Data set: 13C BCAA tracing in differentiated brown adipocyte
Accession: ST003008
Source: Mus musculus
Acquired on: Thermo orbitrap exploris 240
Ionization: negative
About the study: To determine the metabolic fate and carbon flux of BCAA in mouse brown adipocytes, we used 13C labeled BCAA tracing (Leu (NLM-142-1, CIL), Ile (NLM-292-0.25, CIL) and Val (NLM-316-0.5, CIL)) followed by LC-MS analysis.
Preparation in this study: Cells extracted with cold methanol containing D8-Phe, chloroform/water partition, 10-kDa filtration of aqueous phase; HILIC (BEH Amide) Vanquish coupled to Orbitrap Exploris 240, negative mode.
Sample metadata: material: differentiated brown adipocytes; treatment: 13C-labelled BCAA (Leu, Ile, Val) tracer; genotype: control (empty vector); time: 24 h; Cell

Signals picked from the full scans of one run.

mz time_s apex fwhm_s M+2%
130.0510 425 4.5e5 4 -
203.0742 425 3.6e5 3 -
115.0037 425 3.0e5 3 -
360.0285 425 2.5e5 3 -
156.0302 425 2.5e5 4 -
177.0404 425 2.4e5 4 -
159.0299 425 2.4e5 4 -
311.1099 425 2.0e5 3 -
99.0087 425 2.0e5 3 -
331.0447 425 1.8e5 7 -
203.0870 425 1.8e5 4 -
158.0095 425 1.8e5 6 -
345.0151 425 1.5e5 11 -
175.0378 425 1.5e5 3 -
381.0088 425 1.4e5 5 -
325.0771 425 1.3e5 4 -
163.0249 425 1.3e5 5 -
262.9552 425 1.2e5 6 -
141.0192 425 1.2e5 3 -
165.0404 425 1.1e5 6 -
360.9889 425 1.1e5 3 -
341.1082 425 1.0e5 3 -
107.0535 425 1.0e5 29 -
221.0667 425 1.0e5 9 -
286.9739 425 8.6e4 11 -
201.0709 425 8.2e4 5 -
203.0231 425 7.8e4 11 -
203.0861 426 2.8e5 4 -
269.0879 426 2.4e5 4 -
162.9824 426 2.1e5 240 -
365.0892 426 2.0e5 3 -
324.0940 426 1.5e5 4 -
243.0277 426 1.0e5 4 -
78.9584 426 8.6e4 5 -
141.0196 426 8.1e4 5 -
335.0794 427 5.0e5 4 -
405.0653 427 4.7e5 3 -
326.1095 427 4.7e5 3 -
278.9814 427 4.4e5 3 -
217.0466 427 2.1e5 4 -
383.0833 428 1.1e6 3 -
562.0922 428 1.0e6 4 23
168.0278 428 6.1e5 4 -
228.0490 428 5.3e5 4 -
147.0431 428 1.8e5 4 -
145.0143 428 1.6e5 7 -
331.0719 428 1.2e5 7 -
360.0478 428 8.6e4 3 -
331.0551 429 4.4e5 3 -
484.1160 429 4.3e5 3 -
245.9712 429 3.9e5 4 -
293.0992 429 3.7e5 4 -
136.9646 429 3.5e5 7 -
103.0594 429 3.5e5 4 -
336.0510 429 2.8e5 5 -
98.0247 429 2.3e5 5 -
183.9707 429 2.3e5 4 -
320.0112 429 1.2e5 4 -
208.0457 429 1.0e5 7 -
452.0958 429 8.3e4 4 -
417.5712 429 8.1e4 4 -
205.0353 429 8.1e4 4 -
475.1115 430 8.2e5 3 22
497.0935 430 6.2e5 3 -
191.0197 430 4.5e5 8 -
305.0451 430 2.7e5 5 -
321.0876 430 2.2e5 4 -
123.9021 430 2.0e5 7 -
310.0793 430 1.7e5 3 -
367.0561 430 1.6e5 3 -
290.1270 430 1.4e5 3 -
160.0251 430 1.1e5 6 -
657.1249 431 3.9e5 4 -
207.0510 431 3.8e5 3 -
664.1179 431 3.7e5 2 -
307.0750 431 2.9e5 3 -
272.0890 431 2.0e5 3 -
114.9363 431 1.7e5 6 -
406.0014 431 1.4e5 3 -
679.1063 431 1.4e5 3 -
71.0136 431 1.3e5 5 -
116.9345 431 9.7e4 4 -
125.9004 431 8.5e4 6 -
258.0733 431 8.0e4 4 -
235.9916 431 4.7e5 8 -
233.0475 431 3.2e5 3 -
438.0822 431 2.0e5 6 -
279.0350 431 1.8e5 7 -
344.0319 431 1.5e5 5 -
410.0613 431 1.3e5 5 -
350.0399 431 1.2e5 3 -
237.9877 431 1.1e5 8 -
321.0639 431 9.0e4 8 -
462.0799 432 6.1e5 4 14
132.0304 432 6.0e5 5 -
72.9931 432 2.6e5 3 -
241.0119 432 2.3e5 3 -
302.0497 432 1.4e5 3 -
432.0433 432 7.8e4 5 -
440.0979 432 7.5e4 4 -
71.0138 433 6.0e5 5 -
386.9690 433 4.6e5 4 -
484.0619 433 3.2e5 3 -
278.0320 433 2.6e5 4 -
202.0739 433 2.4e5 7 -
570.0760 433 2.3e5 3 -
267.0359 433 2.1e5 4 -
154.9963 433 1.3e5 6 -
304.9920 433 1.0e5 4 -
332.9818 433 9.8e4 4 -
310.0158 434 2.6e5 5 -
331.9479 434 2.1e5 7 -
313.9691 434 1.9e5 7 -
444.0369 434 1.7e5 4 -
443.0530 434 1.7e5 4 -
445.0210 434 1.5e5 3 -
461.0959 434 1.4e5 5 -
179.0381 434 1.4e5 7 -
483.0779 434 1.3e5 6 -
215.0173 434 1.2e5 4 -
312.0022 434 9.1e4 5 -
304.0077 434 8.1e4 4 -
287.0498 435 6.7e5 5 5
314.9654 435 6.7e5 8 -
74.0247 435 2.5e5 30 -
309.0318 435 2.3e5 5 -
232.9395 435 1.7e5 9 -
442.0691 435 1.1e5 4 -
619.0700 435 9.5e4 5 -
112.9856 436 7.4e5 26 -
214.0333 436 2.5e5 11 -
236.9992 436 2.2e5 9 -
331.0137 436 1.3e5 6 -
331.9978 436 1.0e5 5 -
133.0241 436 9.3e4 8 -
301.0656 436 9.2e4 6 -
236.0153 437 4.5e5 12 -
217.9918 437 3.2e5 13 -
217.0078 437 2.1e5 10 -
154.0122 437 1.7e5 11 -
318.0185 437 1.3e5 13 -
203.0309 437 1.1e5 3 -
251.9893 437 1.1e5 8 -
133.0180 438 4.4e5 9 -
101.0244 438 6.0e5 7 -
119.0350 438 4.6e5 20 -
428.0575 438 1.2e5 2 -
825.1451 438 9.8e4 3 -
412.0683 439 3.5e5 3 -
355.0407 439 1.8e5 4 -
486.0432 439 1.6e5 3 -
133.0333 439 1.4e5 4 -
160.0615 439 1.3e5 2 -
190.0357 440 1.2e5 4 -
181.0094 442 9.0e4 19 -
563.0324 442 9.0e4 4 -
272.0542 442 5.2e5 4 -
386.0330 442 1.5e5 3 -
294.0362 442 1.4e5 3 -
299.0063 442 8.8e4 22 -
198.0173 442 7.9e4 3 -
88.9880 443 4.4e5 7 -
172.9579 444 5.5e5 8 -
542.0809 444 2.5e5 4 -
223.0200 444 2.0e5 21 -
246.9812 444 1.5e5 19 -
258.0467 444 1.0e5 11 -
305.0233 444 9.7e4 14 -
264.1090 444 9.6e4 4 -
263.0126 444 8.6e4 13 -
88.0404 445 4.2e5 11 -
146.9660 445 2.0e5 10 -
534.0972 445 1.7e5 3 -
154.9474 445 8.6e4 17 -
232.9791 445 8.0e4 16 -
175.0360 447 1.1e6 3 -
235.9536 447 5.6e5 15 -
258.0385 447 3.7e5 3 -
308.0560 447 2.4e5 3 -
313.9311 447 1.7e5 15 12
278.0006 447 1.5e5 14 -
237.8712 447 1.2e5 12 -
234.8722 447 1.0e5 12 -
242.8728 447 8.9e4 11 -
280.0205 447 8.2e4 3 -
196.9943 447 8.1e4 17 -
240.8708 447 1.8e5 11 -
238.8701 447 1.4e5 11 -
116.0353 447 1.4e5 7 -
272.0889 447 1.1e5 5 -
283.0287 447 7.9e4 21 -
343.0688 448 4.8e5 3 12
425.0722 448 1.2e5 4 -
365.0509 448 8.1e4 3 -
353.0768 449 7.4e5 4 11
374.0659 449 2.6e5 4 -
375.0588 449 1.2e5 4 -
356.8812 449 9.0e4 9 -
202.0358 449 8.1e4 3 -
101.0244 450 5.9e5 7 -
